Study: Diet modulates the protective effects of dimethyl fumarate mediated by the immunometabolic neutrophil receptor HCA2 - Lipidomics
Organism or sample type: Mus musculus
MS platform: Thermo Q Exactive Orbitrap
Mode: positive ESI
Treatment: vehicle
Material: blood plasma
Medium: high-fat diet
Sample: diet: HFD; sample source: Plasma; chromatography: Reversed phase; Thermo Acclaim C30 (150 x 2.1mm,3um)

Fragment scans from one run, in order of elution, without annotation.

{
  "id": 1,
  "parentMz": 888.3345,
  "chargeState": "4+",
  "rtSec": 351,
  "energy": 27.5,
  "ms2": [[309.279, 100], [2670.054, 14], [1871.366, 13], [2720.961, 13], [2233.729, 13], [310.285, 12], [508.392, 11]]
}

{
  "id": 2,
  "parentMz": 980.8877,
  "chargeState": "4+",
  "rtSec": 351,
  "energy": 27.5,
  "ms2": [[309.280, 100], [310.281, 33], [3262.682, 27], [2863.486, 23], [1769.311, 21], [1027.654, 20], [754.087, 19], [923.253, 18], [914.251, 18], [273.599, 13]]
}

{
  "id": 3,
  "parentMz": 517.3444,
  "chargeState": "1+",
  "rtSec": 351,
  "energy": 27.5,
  "ms2": [[91.953, 100], [80.948, 44], [392.460, 39], [363.173, 37], [90.977, 36], [260.883, 33], [256.158, 33]]
}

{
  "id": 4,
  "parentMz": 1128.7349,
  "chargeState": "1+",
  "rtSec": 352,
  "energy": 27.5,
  "ms2": [[91.953, 100], [609.269, 70], [665.332, 54], [461.219, 48], [91.947, 34], [873.651, 30], [721.397, 29], [768.432, 27], [1063.376, 27], [641.369, 24]]
}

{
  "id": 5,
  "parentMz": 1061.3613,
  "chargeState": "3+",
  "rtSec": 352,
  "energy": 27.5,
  "ms2": [[309.279, 100], [310.283, 20], [1491.346, 16], [1199.399, 16], [2573.993, 14], [1115.457, 13], [701.957, 13], [567.342, 13], [553.882, 11], [523.726, 11]]
}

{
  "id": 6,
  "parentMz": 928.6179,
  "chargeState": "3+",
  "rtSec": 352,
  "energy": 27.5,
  "ms2": [[309.280, 100], [2132.854, 22], [2044.415, 22], [1052.441, 21], [310.283, 19], [1164.260, 18], [727.600, 18], [830.872, 16], [779.290, 16], [727.228, 15], [470.218, 15], [268.686, 13], [321.776, 13], [219.615, 12]]
}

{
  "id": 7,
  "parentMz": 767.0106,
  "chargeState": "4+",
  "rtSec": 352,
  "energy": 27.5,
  "ms2": [[309.279, 100], [873.821, 23], [1817.660, 19], [476.846, 18], [520.684, 17], [224.487, 15], [257.875, 13]]
}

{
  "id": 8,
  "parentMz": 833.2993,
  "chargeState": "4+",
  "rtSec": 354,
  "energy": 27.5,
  "ms2": [[309.280, 100], [310.283, 12], [1213.327, 8], [1269.592, 7], [978.249, 6], [753.992, 6], [528.614, 5], [263.532, 5]]
}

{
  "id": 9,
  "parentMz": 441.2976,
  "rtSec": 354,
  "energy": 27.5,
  "ms2": [[441.298, 100], [91.949, 48], [91.955, 17], [195.183, 12]]
}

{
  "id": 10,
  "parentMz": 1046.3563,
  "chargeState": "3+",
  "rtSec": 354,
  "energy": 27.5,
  "ms2": [[309.279, 100], [3094.978, 16], [310.284, 14], [1574.602, 13], [285.675, 8]]
}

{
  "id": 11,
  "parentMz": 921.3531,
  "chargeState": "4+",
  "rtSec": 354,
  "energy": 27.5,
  "ms2": [[309.279, 100], [310.283, 28], [507.863, 26], [661.211, 25], [1350.082, 23], [985.342, 22], [991.539, 21], [595.754, 20], [582.334, 20], [626.099, 19], [512.243, 17], [329.244, 17]]
}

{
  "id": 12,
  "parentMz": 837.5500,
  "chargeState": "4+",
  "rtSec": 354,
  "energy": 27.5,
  "ms2": [[309.278, 100], [898.207, 24], [686.788, 22], [453.067, 21], [310.284, 21], [360.189, 20], [309.248, 19], [283.263, 18], [314.752, 17]]
}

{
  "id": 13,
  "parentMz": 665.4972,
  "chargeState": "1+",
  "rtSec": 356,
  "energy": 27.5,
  "ms2": [[665.499, 100], [91.953, 10], [409.255, 7], [73.944, 6], [91.949, 5], [577.349, 5], [438.074, 5], [188.215, 4], [134.983, 4]]
}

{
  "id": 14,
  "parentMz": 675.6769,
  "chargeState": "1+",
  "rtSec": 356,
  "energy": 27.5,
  "ms2": [[184.074, 100], [338.344, 72], [321.318, 51], [91.949, 30], [132.106, 29], [57.083, 21]]
}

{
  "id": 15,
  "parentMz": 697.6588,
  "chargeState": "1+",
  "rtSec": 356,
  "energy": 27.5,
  "ms2": [[360.325, 100], [91.951, 41], [141.938, 13], [309.279, 13], [636.423, 12], [496.274, 11], [146.088, 11], [75.021, 10], [76.888, 9]]
}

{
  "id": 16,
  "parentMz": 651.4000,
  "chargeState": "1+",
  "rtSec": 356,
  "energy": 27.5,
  "ms2": [[615.424, 100], [651.397, 77], [91.954, 41], [91.948, 33], [341.051, 21], [234.113, 19], [139.127, 18], [250.784, 18], [72.923, 17], [65.907, 16], [124.985, 16], [60.069, 14]]
}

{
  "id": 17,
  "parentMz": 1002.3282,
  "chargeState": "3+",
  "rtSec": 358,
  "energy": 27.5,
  "ms2": [[309.280, 100], [310.284, 17], [940.062, 9], [1188.756, 8], [962.171, 8], [626.747, 8], [1083.751, 8], [597.089, 7], [655.943, 7], [708.493, 7], [596.525, 6], [666.748, 6]]
}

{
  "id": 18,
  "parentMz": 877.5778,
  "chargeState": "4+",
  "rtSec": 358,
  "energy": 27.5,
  "ms2": [[309.280, 100], [310.284, 15], [2537.286, 12], [1002.745, 10], [1048.826, 10], [351.985, 7]]
}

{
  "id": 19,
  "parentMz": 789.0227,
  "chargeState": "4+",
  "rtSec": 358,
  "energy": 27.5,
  "ms2": [[309.280, 100], [2559.579, 18], [2176.152, 16], [992.852, 16], [844.106, 15], [310.282, 15], [1593.727, 15], [1450.934, 14], [522.430, 13], [225.304, 9]]
}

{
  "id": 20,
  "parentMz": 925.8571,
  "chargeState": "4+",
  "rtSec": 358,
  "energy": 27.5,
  "ms2": [[309.280, 100], [310.283, 18], [1573.047, 16], [3111.196, 16], [2138.697, 16], [1065.613, 14], [539.900, 13], [826.956, 13], [323.303, 13], [271.031, 12], [449.470, 10], [283.266, 9]]
}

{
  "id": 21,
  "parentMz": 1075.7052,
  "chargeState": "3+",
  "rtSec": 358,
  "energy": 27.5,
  "ms2": [[309.280, 100], [3111.394, 24], [3040.977, 20], [2399.529, 18], [1045.958, 18], [1797.094, 18], [1099.116, 17], [310.281, 17], [589.991, 17], [459.632, 16], [355.537, 16], [257.040, 13], [237.602, 12]]
}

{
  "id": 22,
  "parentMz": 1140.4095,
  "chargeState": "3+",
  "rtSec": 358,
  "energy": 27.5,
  "ms2": [[309.280, 100], [2782.811, 37], [2200.464, 35], [448.747, 28]]
}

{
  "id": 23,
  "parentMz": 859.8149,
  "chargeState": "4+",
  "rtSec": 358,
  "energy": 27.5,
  "ms2": [[309.279, 100], [2425.481, 25], [2151.339, 23], [909.761, 22], [310.283, 20], [866.798, 20], [589.966, 17], [244.589, 15], [282.424, 14], [282.203, 13]]
}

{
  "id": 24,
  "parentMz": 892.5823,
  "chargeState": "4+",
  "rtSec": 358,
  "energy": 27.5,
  "ms2": [[309.280, 100], [1595.346, 23], [359.859, 15], [482.116, 14], [561.878, 14], [362.344, 13], [310.283, 12]]
}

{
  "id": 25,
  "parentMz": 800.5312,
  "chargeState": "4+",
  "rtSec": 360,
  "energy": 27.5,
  "ms2": [[309.279, 100], [310.284, 18], [1285.664, 8], [283.264, 8], [1129.702, 7], [303.375, 6], [275.883, 6], [287.687, 5], [262.763, 5]]
}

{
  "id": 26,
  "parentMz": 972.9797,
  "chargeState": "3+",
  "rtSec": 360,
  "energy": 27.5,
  "ms2": [[309.279, 100], [310.284, 15], [1815.020, 8], [1936.115, 7], [397.127, 5], [450.299, 5], [325.276, 5], [331.181, 4], [265.159, 4], [222.517, 4]]
}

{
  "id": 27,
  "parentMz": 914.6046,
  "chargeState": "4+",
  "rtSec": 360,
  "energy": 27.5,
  "ms2": [[309.280, 100], [310.283, 22], [1524.912, 12], [1330.125, 9], [747.510, 8], [646.515, 8], [264.518, 7], [359.335, 7], [308.554, 6]]
}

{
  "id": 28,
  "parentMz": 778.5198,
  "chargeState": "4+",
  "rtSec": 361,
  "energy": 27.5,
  "ms2": [[309.279, 100], [310.283, 23], [969.004, 11], [709.075, 11], [846.843, 11], [616.244, 10], [329.460, 9], [239.161, 7]]
}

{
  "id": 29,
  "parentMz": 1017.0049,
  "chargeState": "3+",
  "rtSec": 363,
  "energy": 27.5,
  "ms2": [[309.279, 100], [310.286, 16], [2720.530, 8], [1692.403, 8], [2057.956, 8], [1150.470, 8], [309.309, 7], [457.813, 7], [532.678, 6], [532.793, 6], [406.961, 5]]
}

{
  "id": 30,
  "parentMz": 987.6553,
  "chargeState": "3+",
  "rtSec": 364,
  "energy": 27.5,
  "ms2": [[309.279, 100], [310.283, 15], [603.405, 5], [395.234, 5], [505.894, 5], [223.032, 4], [207.830, 3]]
}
